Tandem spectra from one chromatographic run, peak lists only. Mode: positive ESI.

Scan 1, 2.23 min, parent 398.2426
mz,intensity
86.0965,100
116.0730,24
129.1035,20
136.0742,19
175.1208,21
187.1448,15
199.1831,49
227.1784,50
229.1569,31
298.2124,23
366.1836,15
396.2068,18
396.2487,17
398.2367,44

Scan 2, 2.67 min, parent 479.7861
mz,intensity
86.0957,25
120.0812,8
129.1009,6
147.1138,6
185.1667,33
201.1253,7
213.1622,43
300.1569,7
399.2254,5
430.2474,10
460.2648,5
477.2729,12
478.2665,11
479.7841,100

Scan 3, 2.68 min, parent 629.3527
mz,intensity
120.0822,19
129.1090,14
155.0829,14
212.1092,15
215.1392,14
244.1707,16
277.1941,17
602.3362,19
620.3423,20
620.8434,18
626.3203,22
627.2721,16
627.3554,15
629.3496,100

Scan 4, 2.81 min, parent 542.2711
mz,intensity
86.0968,100
136.0766,72
157.1343,63
185.1313,44
185.1676,38
187.1101,36
215.1460,36
229.1577,86
233.1329,36
314.1731,45
539.2922,55
539.7868,56
540.2937,61
540.3228,46

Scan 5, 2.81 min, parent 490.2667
mz,intensity
84.0442,24
86.0961,85
120.0820,84
129.1037,39
136.0769,42
183.1502,29
187.1156,25
201.1272,43
215.1402,26
229.1599,73
357.1774,44
487.2992,29
487.7706,55
488.2744,100

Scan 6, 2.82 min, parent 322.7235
mz,intensity
84.0841,9
86.0958,53
120.0832,12
129.1002,17
130.0863,9
143.1192,100
147.1143,21
164.0723,25
171.1142,54
182.0826,44
187.1488,15
215.1366,10
260.2002,11
322.7246,15

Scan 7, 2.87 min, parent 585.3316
mz,intensity
86.0961,17
120.0816,7
129.1034,15
185.0583,9
230.0794,38
230.1522,12
300.1932,26
343.1656,14
470.7991,7
529.3342,17
576.8127,7
583.2854,9
583.3406,7
585.3309,100

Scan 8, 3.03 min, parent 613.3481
mz,intensity
86.0951,67
110.0729,66
120.0802,46
136.0784,75
187.1125,40
199.1782,40
215.1395,67
243.1398,63
371.2370,44
538.2806,42
555.8084,47
610.2946,100
611.3010,45
611.3616,40

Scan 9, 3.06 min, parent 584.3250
mz,intensity
86.0962,23
136.0763,14
159.0964,16
187.1137,17
203.1032,14
211.1426,15
479.2201,15
479.2678,31
479.7589,14
581.3006,17
582.2825,13
582.3350,16
582.8008,14
584.3302,100

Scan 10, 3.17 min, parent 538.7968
mz,intensity
86.0959,42
120.0813,34
136.0773,32
185.1657,25
187.1519,15
201.1255,15
213.1242,26
233.1285,18
234.1307,18
432.7256,100
433.2294,31
433.7268,18
536.2316,21
536.7556,26

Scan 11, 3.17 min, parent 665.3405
mz,intensity
129.1021,34
136.0775,38
215.1346,25
229.1547,37
247.1535,23
296.0802,22
587.3695,22
618.3202,24
662.3113,37
662.3621,57
662.9009,27
663.3472,43
663.8333,27
665.3386,100

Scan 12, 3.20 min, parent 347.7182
mz,intensity
86.0964,100
110.0724,19
120.0762,17
132.1039,34
163.0840,15
175.1188,15
176.1121,22
178.1327,32
223.1589,71
251.1519,22
279.1472,15
282.1808,13
302.1643,15
321.1172,15

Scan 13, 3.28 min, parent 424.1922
mz,intensity
129.1030,10
179.0940,11
180.1019,100
181.1138,11
187.0750,12
196.1364,14
207.1112,10
236.0611,10
283.1345,11
303.1720,82
304.1768,10
377.1365,12
408.2242,10
422.2645,13

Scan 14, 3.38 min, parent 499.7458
mz,intensity
86.0982,62
136.0790,42
143.1208,18
147.1156,21
180.1035,17
201.1270,100
215.1438,34
217.0843,28
229.1237,41
229.1587,68
330.1719,20
490.7401,28
491.2427,22
497.0125,20

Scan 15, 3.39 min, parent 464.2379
mz,intensity
86.0967,11
104.0532,6
118.0880,8
201.1261,6
253.1586,6
321.1824,6
367.1859,12
379.1555,9
441.0943,7
456.2329,7
461.2740,6
462.2281,6
462.2513,7
464.2372,100

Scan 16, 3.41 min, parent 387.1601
mz,intensity
86.0959,23
116.0755,8
120.0806,9
134.0968,14
135.0840,6
143.1194,6
180.1031,100
181.1030,6
215.1232,5
303.1712,6
305.1954,23
383.1687,7
385.1838,9
385.2252,10

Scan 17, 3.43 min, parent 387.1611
mz,intensity
87.0989,9
120.0762,10
129.1121,8
134.1008,11
138.0960,8
180.1037,100
181.1052,14
268.8445,8
273.1229,11
276.1745,10
279.1744,7
305.1840,41
306.1845,8
351.1471,9

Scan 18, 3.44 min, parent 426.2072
mz,intensity
116.0681,5
120.0791,3
126.0922,3
132.1033,4
180.1041,100
181.1100,6
229.1577,4
305.1874,73
306.1902,18
307.1950,4
312.1034,3
327.1337,3
424.1845,25
426.2054,5

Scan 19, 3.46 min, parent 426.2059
mz,intensity
86.0966,10
120.0818,4
162.0916,4
180.1037,100
181.1092,13
182.1045,4
305.1890,53
306.1871,4
407.2086,4
407.2753,4
424.1838,15
424.2419,4
424.2685,4
426.2037,5

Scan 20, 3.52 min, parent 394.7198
mz,intensity
86.0967,18
120.0816,13
130.0681,7
209.1081,15
213.1246,39
214.1264,8
227.1193,100
233.1709,11
242.1505,8
255.1127,46
261.1659,12
283.1138,8
307.6677,7
393.1979,10

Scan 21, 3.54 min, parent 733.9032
mz,intensity
86.0949,21
120.0826,22
136.0791,22
173.1307,29
185.1315,19
187.1115,12
201.1268,34
286.1924,13
355.2033,15
730.3750,14
730.4077,17
731.3768,36
732.3505,23
733.9124,100

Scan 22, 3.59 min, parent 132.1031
mz,intensity
86.0958,100
132.1055,89

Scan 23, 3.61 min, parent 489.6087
mz,intensity
86.0946,18
129.1022,24
136.0751,13
145.0975,21
173.0945,13
173.1300,100
174.1359,12
175.1194,11
201.1252,66
229.1561,26
263.1407,16
433.2447,10
483.9378,15
487.3417,14

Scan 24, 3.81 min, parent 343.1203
mz,intensity
95.0855,40
160.1383,52
182.1587,28
207.0221,25
217.0777,25
225.1269,27
230.1260,35
263.1683,43
296.1130,52
308.2094,28
311.1225,26
313.1490,32
341.1516,100
341.1856,28

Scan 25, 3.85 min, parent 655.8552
mz,intensity
86.0973,44
120.0825,27
136.0785,29
145.0966,26
169.0980,24
171.1124,22
173.1278,57
201.1256,59
215.1429,21
243.1377,30
608.8795,21
648.6900,20
652.8497,34
655.8504,100

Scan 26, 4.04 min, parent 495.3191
mz,intensity
110.0737,9
116.0695,9
120.0798,9
184.0685,10
184.1367,14
190.0890,11
213.1259,100
214.1297,11
269.1218,8
312.1913,17
477.1639,9
489.8192,8
493.2766,11
495.3203,9

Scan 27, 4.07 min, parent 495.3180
mz,intensity
86.0980,10
120.0834,7
126.0282,9
184.0741,26
190.0935,8
213.1241,100
227.1839,7
283.2120,7
300.7794,7
312.1981,11
380.2536,7
480.2767,8
492.2693,8
493.2450,11

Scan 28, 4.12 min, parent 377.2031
mz,intensity
95.0476,18
147.1173,22
150.0544,31
163.1127,42
179.1408,20
181.1233,18
245.1398,44
277.2167,62
278.2243,21
285.1793,23
295.2264,100
296.2246,23
356.6552,22
358.1650,33

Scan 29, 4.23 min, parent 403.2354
mz,intensity
142.1226,11
161.0956,10
171.1176,12
207.0334,13
235.1685,9
270.2056,11
331.2153,52
335.2377,18
366.1987,10
369.2490,12
377.7338,11
387.1646,10
388.2771,18
403.2341,100

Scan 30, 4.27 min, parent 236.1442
mz,intensity
141.0694,10
142.1268,10
143.1289,11
172.0862,15
179.1473,13
191.0262,11
194.0725,10
198.0772,11
219.0587,13
219.1151,12
220.1403,17
223.0506,14
224.1563,13
236.1439,100

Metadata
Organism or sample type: Mus musculus
Instrument: maXis
Preparation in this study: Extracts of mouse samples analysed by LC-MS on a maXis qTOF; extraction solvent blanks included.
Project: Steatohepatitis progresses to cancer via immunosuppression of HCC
